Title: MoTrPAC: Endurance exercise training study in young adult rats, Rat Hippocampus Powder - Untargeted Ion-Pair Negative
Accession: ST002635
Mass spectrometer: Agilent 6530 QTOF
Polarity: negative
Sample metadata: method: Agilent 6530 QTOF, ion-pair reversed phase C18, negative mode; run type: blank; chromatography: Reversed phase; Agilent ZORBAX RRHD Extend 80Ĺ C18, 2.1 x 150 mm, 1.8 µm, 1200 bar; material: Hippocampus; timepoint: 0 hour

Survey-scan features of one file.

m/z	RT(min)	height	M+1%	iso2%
574.957	0.90	1.9e3	-	-
116.929	0.95	2.7e3	-	-
698.931	1.00	1.8e3	-	-
633.036	1.04	8.2e4	20	-
715.039	1.04	8.1e4	20	-
551.033	1.04	7.1e4	19	-
797.042	1.04	5.9e4	-	-
757.027	1.04	5.1e4	19	-
675.024	1.04	5.0e4	21	-
469.030	1.04	4.5e4	17	-
593.021	1.04	4.4e4	14	-
839.030	1.04	4.3e4	-	-
921.034	1.04	3.3e4	-	-
387.027	1.04	2.9e4	-	-
511.018	1.04	2.9e4	15	-
799.017	1.04	2.2e4	27	-
963.023	1.04	2.0e4	-	-
881.021	1.04	1.9e4	-	-
305.024	1.04	1.3e4	-	-
726.994	1.04	1.1e4	-	-
791.024	1.04	9.7e3	-	-
808.995	1.04	9.1e3	-	-
635.016	1.04	8.0e3	-	-
873.028	1.04	8.0e3	-	-
997.018	1.04	7.8e3	-	-
562.988	1.04	7.5e3	-	-
619.021	1.04	7.1e3	-	-
768.981	1.04	6.4e3	-	-
429.015	1.04	5.7e3	-	-
661.008	1.04	5.7e3	-	-
785.003	1.04	4.8e3	-	-
223.021	1.04	4.6e3	-	-
646.986	1.04	4.6e3	-	-
579.063	1.04	4.6e3	-	-
579.005	1.04	4.1e3	-	-
852.979	1.04	3.7e3	-	-
564.985	1.04	3.3e3	-	-
130.944	1.04	3.0e3	-	-
497.059	1.04	3.0e3	-	-
688.977	1.04	2.8e3	-	-
455.016	1.04	2.8e3	-	-
1032.985	1.04	2.7e3	-	-
896.976	1.04	2.6e3	-	-
628.022	1.04	2.6e3	-	-
933.985	1.04	2.5e3	-	-
724.991	1.04	2.1e3	-	-
602.971	1.04	2.1e3	-	-
712.987	1.04	2.0e3	-	-
398.982	1.04	1.9e3	-	-
650.978	1.04	1.8e3	-	-
141.017	1.05	1.9e4	-	-
923.009	1.05	8.4e3	-	-
841.007	1.05	7.8e3	-	-
1087.009	1.05	7.8e3	-	-
1037.023	1.05	7.3e3	-	-
907.008	1.05	6.5e3	-	-
810.983	1.05	6.4e3	-	-
1096.984	1.05	5.4e3	-	-
892.977	1.05	5.0e3	39	48
1138.986	1.05	4.7e3	-	-
1031.008	1.05	4.7e3	-	-
718.014	1.05	4.7e3	-	-
759.011	1.05	4.2e3	-	-
936.974	1.05	4.2e3	-	-
1182.971	1.05	4.1e3	-	-
854.973	1.05	4.0e3	-	-
1098.971	1.05	3.8e3	-	-
1142.978	1.05	3.6e3	-	-
965.005	1.05	3.4e3	48	-
1122.969	1.05	3.1e3	-	-
1047.978	1.05	2.4e3	-	-
690.984	1.05	2.3e3	-	-
1133.974	1.05	2.1e3	-	-
974.974	1.07	5.0e3	-	-
867.002	1.07	4.3e3	-	-
59.014	1.07	3.4e3	-	-
934.969	1.07	3.4e3	-	-
882.990	1.07	2.9e3	-	-
930.966	1.07	2.9e3	-	-
1048.964	1.07	2.3e3	-	-
812.971	1.07	2.3e3	-	-
938.967	1.07	2.1e3	-	-
957.980	1.07	2.0e3	-	-
1010.950	1.07	1.9e3	-	-
158.939	1.07	1.9e3	-	-
709.022	1.09	1.1e4	26	-
751.010	1.09	1.1e4	22	-
833.013	1.09	1.0e4	-	-
669.007	1.09	1.0e4	21	-
627.018	1.09	1.0e4	-	-
644.990	1.09	9.5e3	18	-
875.002	1.09	8.0e3	-	-
957.005	1.09	7.3e3	-	-
686.979	1.09	7.1e3	-	-
545.015	1.09	6.7e3	-	-
932.987	1.09	6.5e3	-	-
463.013	1.09	6.3e3	-	-
143.992	1.09	5.7e3	-	-
1080.987	1.09	5.2e3	-	-
998.991	1.09	5.2e3	31	-
347.012	1.09	4.9e3	-	-
702.997	1.09	3.2e3	-	-
770.976	1.09	3.1e3	-	-
950.982	1.09	2.5e3	-	-
992.973	1.09	2.3e3	-	-
1008.962	1.09	2.3e3	-	-
1134.942	1.09	2.2e3	-	-
860.983	1.09	2.0e3	-	-
539.049	1.09	1.9e3	-	-
986.942	1.09	1.8e3	-	-
587.004	1.10	1.1e4	-	-
792.999	1.10	9.9e3	22	25
710.995	1.10	7.7e3	-	-
480.986	1.10	6.0e3	-	-
916.990	1.10	5.7e3	-	-
834.988	1.10	5.6e3	-	-
728.979	1.10	5.4e3	-	-
604.977	1.10	5.3e3	-	-
606.975	1.10	3.2e3	-	-
482.983	1.10	3.1e3	-	-
662.991	1.10	2.9e3	-	-
752.983	1.10	2.9e3	-	-
910.969	1.10	2.7e3	-	-
381.009	1.10	2.4e3	-	-
844.964	1.10	2.4e3	-	-
828.961	1.10	2.3e3	-	-
802.974	1.10	2.3e3	-	-
926.967	1.10	2.3e3	-	-
868.974	1.10	2.3e3	-	-
884.978	1.10	2.2e3	-	-
886.956	1.10	2.2e3	-	-
505.001	1.12	7.0e3	-	-
628.992	1.12	6.4e3	-	-
786.979	1.12	2.7e3	-	-
546.990	1.12	2.6e3	-	-
744.990	1.12	2.5e3	-	-
440.969	1.12	2.5e3	-	-
762.963	1.12	2.3e3	-	-
804.959	1.12	2.1e3	-	-
670.983	1.12	2.0e3	-	-
478.986	1.12	1.9e3	-	-
720.977	1.12	1.8e3	-	-
422.998	1.14	4.0e3	-	-
522.973	1.14	3.2e3	-	-
680.964	1.14	2.9e3	-	-
1037.931	1.14	2.8e3	-	-
598.957	1.14	2.7e3	-	-
638.973	1.14	1.9e3	-	-
217.003	1.15	3.0e3	-	-
580.987	1.15	2.7e3	-	-
556.970	1.15	2.7e3	-	-
516.955	1.15	2.5e3	-	-
498.984	1.17	2.6e3	-	-
616.925	1.18	1.8e3	-	-
116.929	1.20	3.0e3	-	-
160.936	1.33	2.9e3	-	-
130.945	1.43	2.1e3	-	-
574.959	1.48	1.9e3	-	-
422.998	1.52	2.4e3	-	-
505.001	1.53	2.9e3	-	-
494.937	1.58	1.9e3	-	-
680.961	1.62	1.9e3	28	-
616.924	1.73	2.6e3	-	-
574.953	1.78	2.0e3	-	-
656.956	1.87	2.2e3	-	-
234.976	1.92	1.9e3	-	-
698.929	1.93	1.9e3	43	-
116.929	1.95	6.7e3	-	-
674.942	1.95	2.1e3	-	-
598.958	1.97	3.1e3	-	-
587.003	1.98	2.3e3	-	-
463.012	2.00	6.1e3	-	-
381.009	2.00	3.2e3	-	-
299.006	2.00	2.6e3	-	-
580.985	2.02	3.3e3	-	-
474.968	2.03	4.2e3	-	-
574.953	2.05	2.5e3	-	-
217.003	2.07	3.9e3	-	-
498.983	2.07	3.3e3	-	-
510.934	2.07	2.0e3	-	-
532.921	2.07	1.9e3	-	-
798.955	2.07	1.8e3	-	-
556.971	2.08	6.4e3	-	-
662.988	2.08	2.5e3	-	-
398.982	2.08	2.0e3	-	-
374.993	2.10	2.7e3	-	-
576.939	2.10	2.1e3	-	-
592.938	2.12	2.5e3	-	-
216.854	2.13	3.5e3	-	-
516.954	2.13	2.7e3	-	-
456.995	2.15	3.6e3	20	-
640.970	2.15	2.9e3	-	-
550.887	2.15	2.1e3	-	-
614.982	2.15	1.9e3	-	-
538.998	2.17	5.2e3	-	-
720.976	2.17	3.4e3	33	-
616.918	2.17	2.0e3	-	-
558.967	2.18	2.8e3	-	-
703.004	2.20	2.5e3	-	-
627.018	2.20	2.4e3	-	-
656.955	2.22	2.5e3	-	-
696.986	2.22	2.0e3	-	-
638.974	2.23	5.4e3	-	-
545.015	2.25	3.3e3	-	-
696.923	2.25	2.2e3	-	-
658.942	2.25	2.1e3	-	-
738.954	2.25	1.9e3	-	-
796.961	2.27	2.4e3	47	-
714.959	2.28	3.1e3	-	-
562.988	2.32	2.8e3	-	-
614.921	2.32	2.4e3	-	-
802.976	2.32	2.2e3	-	-
532.916	2.33	1.8e3	-	-
480.985	2.35	3.8e3	-	-
732.932	2.35	2.5e3	35	82
814.932	2.35	2.1e3	-	-
621.001	2.37	4.2e3	-	-
616.917	2.38	2.0e3	-	-
716.953	2.38	1.9e3	-	-
482.983	2.40	2.6e3	-	-
650.930	2.52	1.8e3	-	-
632.956	2.60	2.2e3	35	-
980.018	2.65	1.9e5	23	4
1037.932	2.65	5.8e4	30	11
1079.941	2.65	1.1e4	36	-
1051.946	2.65	9.8e3	-	-
982.995	2.65	8.9e3	-	-
955.971	2.65	6.9e3	-	-
1062.019	2.65	3.5e3	-	-
1155.978	2.65	3.4e3	-	-
1122.960	2.65	2.9e3	-	-
574.947	2.72	2.4e3	-	-
616.919	2.80	1.8e3	-	-
234.976	4.44	2.1e3	-	-
158.939	4.76	9.0e3	-	-
529.924	4.99	1.8e3	-	-
130.945	5.88	7.8e3	-	-
102.976	5.89	7.4e3	-	-
310.203	5.89	3.0e3	-	-
132.924	5.89	2.7e3	-	-
346.296	5.99	1.0e4	22	-
59.015	5.99	7.9e3	7	-
99.926	5.99	4.9e3	-	-
234.976	5.99	3.8e3	-	-
486.091	5.99	2.1e3	-	-
114.934	5.99	1.8e3	-	-
116.929	6.01	2.9e4	-	-
130.945	6.01	1.3e4	-	-
368.154	6.01	6.2e3	24	-
476.141	6.01	5.5e3	37	-
462.126	6.01	4.9e3	44	-
132.924	6.01	3.9e3	-	-
118.926	6.01	3.8e3	14	-
117.929	6.01	3.7e3	-	-
100.934	6.01	2.9e3	-	-
490.157	6.01	2.4e3	-	-
115.921	6.01	2.3e3	-	-
131.944	6.01	1.8e3	-	-
216.854	6.06	1.9e3	-	-
562.982	6.36	2.1e3	-	-
658.938	6.36	1.8e3	-	-
580.987	6.37	5.3e3	-	-
516.956	6.39	4.1e3	-	-
598.959	6.42	3.5e3	21	-
498.984	6.44	4.9e3	-	-
546.989	6.44	2.9e3	-	-
618.919	6.46	2.1e3	-	-
381.009	6.47	3.0e3	-	-
416.980	6.49	2.2e3	-	-
600.945	6.49	1.9e3	-	-
422.998	6.51	8.0e3	-	-
587.003	6.51	6.9e3	-	-
540.971	6.51	3.1e3	-	-
480.985	6.57	3.7e3	-	-
440.970	6.57	2.4e3	-	-
582.960	6.57	2.1e3	-	-
746.965	6.59	2.0e3	-	-
505.001	6.61	9.6e3	24	-
604.974	6.62	3.0e3	-	-
600.954	6.62	2.0e3	-	-
983.001	6.64	4.2e3	-	-
622.974	6.64	3.5e3	23	-
664.963	6.64	2.6e3	-	-
670.980	6.64	2.0e3	-	-
980.017	6.66	1.7e5	24	5
1037.931	6.66	2.8e4	28	11
1051.947	6.66	2.5e4	35	11
955.971	6.66	1.3e4	21	36
1062.020	6.66	6.9e3	-	-
966.001	6.66	3.3e3	-	-
141.017	6.66	2.6e3	-	-
616.930	6.69	1.9e3	-	-
640.946	6.76	2.3e3	-	-
722.948	6.76	2.1e3	-	-
682.952	6.76	1.9e3	-	-
340.995	6.77	2.6e3	-	-
680.961	6.79	3.2e3	-	-
518.952	6.79	2.0e3	-	-
556.969	6.82	2.1e3	-	-
522.972	6.86	3.0e3	19	41
576.932	7.09	1.8e3	-	-
628.992	7.12	3.5e3	-	-
662.989	7.29	2.8e3	-	-
710.994	7.29	2.6e3	-	-
482.982	7.37	2.4e3	-	-
463.012	7.39	4.2e3	-	-
469.029	7.44	3.1e3	-	-
387.026	7.47	2.5e3	-	-
562.985	7.47	2.3e3	33	-
545.014	7.49	2.4e3	-	-
511.018	7.50	3.3e3	-	-
686.975	7.54	1.8e3	-	-
454.174	7.55	3.2e3	-	-
217.003	7.55	2.8e3	-	-
214.182	7.55	2.0e3	-	-
536.177	7.57	2.4e3	35	-
551.030	7.57	1.9e3	-	-
593.020	7.59	2.3e3	-	-
704.976	7.60	2.1e3	-	-
660.168	7.62	2.4e3	-	-
460.190	7.62	2.0e3	38	-
669.006	7.67	2.7e3	-	-
378.188	7.67	1.9e3	-	-
59.015	7.72	2.6e3	-	-
578.165	7.72	2.0e3	-	-
472.147	7.72	1.8e3	-	-
372.171	7.74	1.8e3	-	-
146.966	7.77	1.1e4	-	-
116.929	8.54	2.4e3	-	-
130.945	8.55	3.1e3	-	-
61.989	9.75	5.6e3	-	-
369.277	9.78	2.2e3	23	-
130.945	9.78	2.0e3	-	-
59.015	9.80	2.7e3	-	-
982.991	10.37	2.6e5	20	3
980.016	10.37	2.0e5	23	5
955.972	10.37	6.6e3	-	-
1051.946	10.37	4.8e3	43	-
996.008	10.37	2.7e3	-	-
1062.019	10.37	2.5e3	-	-
965.998	10.37	1.8e3	-	-
911.765	10.55	3.2e3	-	-
826.786	10.55	3.2e3	-	-
656.831	10.55	2.5e3	-	-
571.852	10.57	2.4e3	-	-
1081.721	10.61	2.4e3	-	-
146.966	10.63	7.1e3	-	-
741.809	10.63	3.2e3	-	-
996.741	10.65	3.1e3	-	-
1166.697	10.65	2.0e3	15	-
194.989	11.20	2.8e3	-	-
178.978	11.20	2.0e3	-	-
100.934	11.20	1.8e3	-	-
326.194	11.21	1.1e4	17	5
84.992	11.21	2.2e3	-	-
124.984	11.23	7.9e3	-	-
132.924	11.23	3.5e3	-	-
130.944	11.25	8.0e3	-	-
112.986	11.25	2.6e3	-	-
226.995	11.26	1.8e3	-	-
115.921	11.30	2.2e3	-	-
571.854	11.35	2.0e3	-	-
911.764	11.36	3.6e3	-	-
1166.697	11.36	3.5e3	-	-
656.831	11.36	2.8e3	-	-
1081.719	11.38	4.7e3	8	-
996.741	11.38	4.3e3	-	-
826.786	11.38	3.7e3	-	-
741.810	11.38	3.2e3	-	-
486.876	11.40	2.1e3	-	-
316.921	11.40	1.9e3	-	-
59.014	11.50	2.4e3	-	-
372.214	11.53	2.7e3	26	-
366.265	11.55	3.0e3	30	-
399.323	11.55	2.4e3	26	-
402.297	11.56	2.6e3	-	-
477.184	11.66	2.7e3	-	-
168.990	11.66	2.2e3	-	-
212.980	11.70	3.2e3	-	-
399.323	11.91	6.9e3	25	-
402.298	11.93	7.3e3	24	-
339.302	11.93	3.0e3	-	-
244.985	11.96	2.2e3	-	-
432.272	12.11	2.5e3	23	-
401.899	12.16	2.2e3	-	-
545.016	12.26	2.4e3	-	-
465.986	12.26	1.9e3	-	-
629.993	12.26	1.8e3	-	-
463.013	12.29	3.3e3	21	-
547.990	12.29	2.3e3	-	-
621.001	12.29	2.1e3	23	-
225.927	12.31	3.3e3	-	-
243.900	12.34	1.8e3	-	-
414.261	12.44	3.0e3	24	-
593.023	12.78	1.8e3	-	-
607.028	13.06	1.8e3	-	-
356.172	13.14	2.7e3	-	-
378.154	13.16	2.3e3	-	-
293.176	13.18	1.8e3	-	-
551.032	13.19	2.0e3	-	-
